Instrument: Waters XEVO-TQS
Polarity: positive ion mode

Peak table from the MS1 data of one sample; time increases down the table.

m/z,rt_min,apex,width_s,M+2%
421.696,7.32,6.7e7,63,-
421.888,7.32,6.6e7,69,-
421.632,7.32,6.5e7,43,-
423.617,7.32,6.3e7,67,-
421.760,7.32,6.2e7,47,-
421.952,7.32,6.1e7,69,-
423.553,7.32,6.1e7,69,-
423.681,7.32,6.1e7,69,-
526.631,7.32,6.1e7,8,-
422.016,7.32,6.1e7,69,-
525.991,7.32,5.5e7,8,-
422.144,7.32,5.0e7,24,-
526.375,7.36,8.5e7,10,-
526.503,7.36,8.0e7,8,-
526.183,7.36,7.4e7,10,-
526.567,7.36,7.3e7,8,-
421.440,7.36,7.0e7,29,-
482.391,7.36,7.0e7,10,-
482.519,7.36,6.9e7,10,-
526.055,7.36,6.7e7,8,-
482.327,7.36,6.6e7,10,-
482.263,7.36,6.5e7,10,-
482.583,7.36,6.4e7,10,-
421.824,7.36,6.4e7,69,-
482.455,7.36,6.3e7,10,-
482.199,7.36,6.3e7,10,-
482.071,7.36,6.0e7,10,-
422.080,7.36,5.4e7,27,-
421.504,7.39,6.9e7,41,-
421.568,7.39,6.4e7,69,-
421.376,7.39,5.4e7,24,-
717.093,7.39,3.8e7,12,-
717.349,7.39,3.8e7,8,-
717.285,7.39,3.7e7,8,-
717.028,7.39,3.6e7,8,-
672.663,7.43,7.3e7,18,-
672.919,7.43,4.4e7,8,-
672.855,7.43,4.3e7,10,-
717.220,7.43,4.2e7,8,-
716.836,7.43,3.9e7,12,-
716.900,7.43,3.9e7,8,-
717.477,7.43,3.7e7,8,-
717.156,7.43,3.5e7,8,-
628.361,7.46,9.7e7,18,-
628.553,7.46,9.2e7,16,-
628.617,7.46,7.8e7,18,-
628.681,7.46,7.2e7,16,-
628.745,7.46,6.3e7,16,-
627.977,7.46,6.0e7,24,-
672.727,7.46,5.7e7,20,-
672.791,7.46,5.3e7,12,-
628.809,7.46,5.3e7,14,-
628.873,7.46,4.9e7,14,-
672.983,7.46,4.3e7,10,-
584.507,7.49,1.0e8,16,-
584.187,7.49,9.6e7,16,-
584.571,7.49,9.3e7,16,-
584.123,7.49,9.3e7,16,-
584.059,7.49,8.7e7,14,-
584.635,7.49,8.7e7,14,-
584.699,7.49,7.6e7,14,-
584.827,7.49,5.4e7,8,-
583.931,7.49,5.2e7,14,-
627.913,7.49,4.1e7,14,-
584.955,7.49,4.0e7,8,-
585.211,7.49,3.9e7,8,-
585.339,7.49,3.8e7,8,-
540.140,7.53,1.0e8,12,-
540.076,7.53,1.0e8,12,-
540.588,7.53,1.0e8,12,-
540.012,7.53,9.9e7,12,-
540.652,7.53,9.3e7,12,-
539.948,7.53,8.3e7,12,-
540.716,7.53,8.1e7,12,-
583.995,7.53,6.9e7,18,-
584.763,7.53,6.4e7,12,-
540.780,7.53,6.4e7,8,-
539.884,7.53,5.8e7,10,-
540.844,7.53,4.6e7,8,-
584.891,7.53,4.1e7,8,-
585.403,7.53,4.1e7,8,-
585.083,7.53,4.1e7,8,-
585.147,7.53,4.1e7,8,-
496.156,7.56,8.3e7,10,-
496.092,7.56,8.1e7,12,-
496.733,7.56,5.4e7,8,-
496.412,7.60,9.3e7,14,-
496.284,7.60,9.2e7,12,-
496.348,7.60,9.1e7,14,-
496.220,7.60,8.9e7,14,-
496.541,7.60,8.6e7,12,-
496.477,7.60,8.6e7,12,-
496.605,7.60,7.9e7,12,-
496.028,7.60,7.5e7,10,-
496.669,7.60,6.9e7,10,-
495.964,7.60,6.8e7,10,-
730.408,7.60,6.2e7,8,-
730.600,7.60,6.1e7,8,-
730.536,7.60,6.1e7,8,-
730.665,7.60,5.9e7,8,-
730.280,7.60,5.8e7,8,-
730.472,7.60,5.8e7,8,-
730.216,7.60,5.7e7,8,-
730.152,7.60,4.5e7,8,-
686.555,7.63,7.2e7,10,-
686.427,7.63,6.8e7,10,-
686.363,7.63,6.6e7,10,-
686.299,7.63,6.3e7,10,-
686.491,7.63,6.1e7,10,-
686.619,7.63,5.7e7,10,-
686.171,7.63,5.6e7,10,-
686.683,7.63,5.5e7,10,-
452.236,7.63,5.1e7,8,-
686.107,7.63,4.9e7,8,-
452.428,7.63,4.8e7,8,-
452.364,7.63,4.8e7,8,-
452.492,7.63,3.7e7,8,-
642.446,7.66,8.2e7,10,-
642.510,7.66,8.0e7,12,-
642.318,7.66,7.7e7,16,-
642.382,7.66,7.6e7,10,-
642.574,7.66,7.6e7,10,-
642.254,7.66,7.5e7,10,-
642.638,7.66,7.2e7,12,-
642.190,7.66,6.6e7,12,-
642.126,7.66,6.1e7,10,-
642.062,7.66,5.7e7,10,-
642.702,7.66,5.6e7,10,-
641.998,7.66,5.1e7,8,-
642.766,7.66,4.9e7,10,-
598.400,7.70,8.6e7,12,-
598.272,7.70,8.5e7,12,-
598.336,7.70,8.3e7,14,-
598.464,7.70,8.3e7,12,-
598.592,7.70,7.7e7,10,-
598.528,7.70,7.7e7,10,-
598.208,7.70,7.2e7,12,-
598.080,7.70,7.2e7,10,-
598.656,7.70,7.1e7,10,-
598.144,7.70,7.1e7,14,-
598.720,7.70,6.3e7,10,-
598.016,7.70,5.8e7,10,-
598.784,7.70,5.0e7,8,-
832.518,7.70,4.4e7,10,-
597.952,7.70,3.9e7,10,-
832.582,7.70,3.9e7,18,-
554.289,7.73,7.5e7,12,-
554.481,7.73,7.3e7,12,-
554.225,7.73,7.2e7,10,-
554.545,7.73,7.1e7,12,-
554.097,7.73,7.1e7,12,-
554.161,7.73,7.0e7,12,-
554.609,7.73,7.0e7,10,-
554.673,7.73,5.9e7,10,-
554.033,7.73,5.7e7,10,-
554.737,7.73,5.2e7,10,-
553.969,7.73,5.2e7,8,-
788.665,7.73,4.4e7,12,-
788.729,7.73,3.6e7,10,-
788.089,7.73,3.4e7,29,-
554.353,7.77,7.4e7,12,-
554.417,7.77,7.2e7,12,-
744.685,7.77,4.8e7,16,-
744.749,7.77,4.2e7,8,-
744.044,7.77,3.9e7,12,-
744.813,7.77,3.3e7,8,-
700.640,7.80,4.9e7,33,-
510.370,7.80,4.8e7,10,-
510.242,7.80,4.8e7,10,-
510.434,7.80,4.6e7,10,-
510.306,7.80,4.6e7,10,-
700.704,7.80,4.4e7,29,-
510.113,7.80,4.4e7,8,-
510.498,7.80,4.3e7,10,-
510.177,7.80,4.0e7,10,-
510.562,7.80,4.0e7,10,-
700.768,7.80,3.8e7,16,-
510.626,7.80,3.5e7,8,-
701.216,7.80,2.9e7,12,-
573.047,7.80,2.8e7,10,-
701.088,7.80,2.8e7,8,-
252.468,7.83,3.6e7,24,-
701.344,7.83,3.0e7,8,-
612.164,7.90,5.4e7,22,-
612.100,7.90,5.2e7,24,-
612.292,7.90,5.2e7,24,-
612.228,7.90,5.1e7,27,-
612.484,7.90,5.1e7,24,-
612.548,7.90,5.0e7,18,-
612.612,7.90,4.6e7,14,-
612.676,7.90,4.2e7,12,-
612.036,7.90,4.1e7,18,-
699.999,7.90,3.8e7,35,-
657.554,7.90,3.6e7,27,-
611.972,7.90,3.4e7,14,-
612.740,7.90,3.1e7,10,-
657.747,7.90,2.8e7,10,-
421.376,7.90,2.8e7,20,-
568.118,7.94,4.1e7,10,-
657.618,7.94,3.7e7,29,-
